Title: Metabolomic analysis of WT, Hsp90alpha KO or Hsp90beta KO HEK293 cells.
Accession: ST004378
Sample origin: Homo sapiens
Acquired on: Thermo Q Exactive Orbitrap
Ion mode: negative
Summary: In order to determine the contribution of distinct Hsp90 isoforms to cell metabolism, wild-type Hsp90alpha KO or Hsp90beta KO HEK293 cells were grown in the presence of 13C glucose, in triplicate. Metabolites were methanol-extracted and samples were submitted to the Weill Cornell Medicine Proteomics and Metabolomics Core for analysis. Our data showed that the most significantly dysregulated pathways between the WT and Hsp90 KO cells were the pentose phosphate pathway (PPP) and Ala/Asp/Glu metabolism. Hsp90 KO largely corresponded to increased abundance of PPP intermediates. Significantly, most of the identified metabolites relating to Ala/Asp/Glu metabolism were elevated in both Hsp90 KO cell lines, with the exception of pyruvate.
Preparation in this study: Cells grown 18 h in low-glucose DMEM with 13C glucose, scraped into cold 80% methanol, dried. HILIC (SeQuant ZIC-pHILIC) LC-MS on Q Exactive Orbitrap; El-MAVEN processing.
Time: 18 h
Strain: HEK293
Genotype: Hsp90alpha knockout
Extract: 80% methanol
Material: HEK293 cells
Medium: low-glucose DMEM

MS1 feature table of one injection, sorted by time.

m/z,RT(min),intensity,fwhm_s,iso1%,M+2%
532.842,14.16,4.4e4,18,-,-
240.081,14.16,3.3e4,22,-,-
412.882,14.18,1.5e5,35,-,-
353.005,14.18,1.2e5,14,-,-
473.072,14.18,7.3e4,10,-,-
298.932,14.18,6.3e4,28,-,-
434.865,14.18,6.2e4,25,-,-
457.027,14.18,4.4e4,8,-,-
576.988,14.18,3.4e4,6,-,-
359.050,14.20,2.4e5,10,10,-
381.032,14.20,1.5e5,10,-,-
170.977,14.20,1.1e5,9,-,-
318.512,14.20,1.0e5,15,-,-
336.887,14.20,9.0e4,27,-,-
479.009,14.20,5.6e4,10,-,-
243.062,14.20,4.5e4,9,-,-
149.036,14.20,3.5e4,21,-,-
292.868,14.20,3.4e4,22,-,-
283.055,14.22,1.3e5,11,-,-
154.928,14.22,1.3e5,28,-,-
638.037,14.22,6.3e4,14,-,-
140.024,14.22,3.8e4,19,-,-
289.068,14.24,1.4e5,10,-,-
130.061,14.24,8.7e4,19,-,-
387.045,14.24,4.7e4,6,-,-
354.061,14.26,3.9e5,20,10,-
345.034,14.26,1.8e5,9,-,-
474.076,14.26,1.6e5,9,-,-
367.016,14.26,6.2e4,8,-,-
471.066,14.26,5.4e4,9,-,-
186.965,14.26,4.1e4,6,-,-
271.057,14.26,3.5e4,9,-,-
88.988,14.28,2.2e5,59,-,-
267.962,14.28,7.8e4,9,-,-
610.118,14.28,7.4e4,15,-,-
269.039,14.28,6.7e4,11,-,-
138.031,14.28,6.0e4,256,-,-
358.988,14.28,4.4e4,8,-,-
292.915,14.28,4.3e4,22,-,-
229.047,14.31,3.3e5,11,-,-
216.919,14.31,1.8e5,11,-,-
359.040,14.31,1.1e5,9,-,-
314.896,14.31,8.5e4,9,-,-
387.035,14.31,7.5e4,6,-,-
201.113,14.31,4.6e4,270,-,-
119.025,14.31,3.3e4,39,-,-
345.025,14.33,2.2e5,10,-,-
282.953,14.33,2.0e5,17,-,-
254.904,14.33,3.5e4,8,-,-
194.057,14.33,3.4e4,67,-,-
337.968,14.35,1.3e5,12,-,-
119.040,14.35,4.6e4,14,-,-
404.043,14.35,3.6e4,8,-,-
216.909,14.37,2.2e5,11,-,-
340.978,14.37,1.6e5,12,-,-
130.061,14.37,9.6e4,9,-,-
269.911,14.37,9.0e4,15,-,-
304.553,14.37,7.1e4,16,-,-
539.984,14.37,4.1e4,5,-,-
178.051,14.37,3.8e4,20,-,-
535.085,14.39,3.4e5,15,36,-
269.957,14.39,9.2e4,11,-,-
582.941,14.39,5.9e4,16,-,-
91.031,14.39,4.7e4,9,-,-
173.046,14.39,3.7e4,44,-,-
195.927,14.41,2.6e5,12,-,-
98.956,14.41,2.5e5,15,-,-
269.949,14.41,2.0e5,14,-,-
242.482,14.41,9.1e4,19,-,-
241.479,14.41,8.1e4,11,-,-
446.031,14.41,6.4e4,20,-,-
505.947,14.41,6.3e4,20,-,-
149.024,14.41,6.0e4,262,-,-
976.988,14.41,5.7e4,14,-,-
386.095,14.41,5.6e4,12,-,-
239.129,14.41,5.4e4,306,-,-
971.972,14.43,1.5e5,12,26,41
176.917,14.43,1.3e5,14,-,-
292.469,14.43,1.1e5,14,-,-
445.027,14.43,9.9e4,17,-,-
72.894,14.43,8.3e4,7,-,-
242.984,14.43,8.1e4,12,-,-
570.973,14.43,7.1e4,14,53,-
285.479,14.43,6.3e4,9,-,-
281.038,14.43,6.3e4,25,-,-
567.964,14.43,5.2e4,17,-,-
97.959,14.43,5.0e4,10,-,-
993.951,14.43,4.2e4,12,-,-
220.996,14.43,3.6e4,11,-,-
564.954,14.45,2.6e5,17,23,22
580.932,14.45,2.6e5,15,17,-
585.952,14.45,2.3e5,20,-,-
289.961,14.45,1.8e5,12,-,-
371.538,14.45,1.0e5,14,-,-
283.477,14.45,9.3e4,14,-,-
966.955,14.45,8.7e4,12,-,-
255.469,14.45,8.1e4,14,-,-
73.186,14.45,7.2e4,14,-,-
488.007,14.45,7.1e4,10,-,-
253.969,14.45,7.0e4,15,-,-
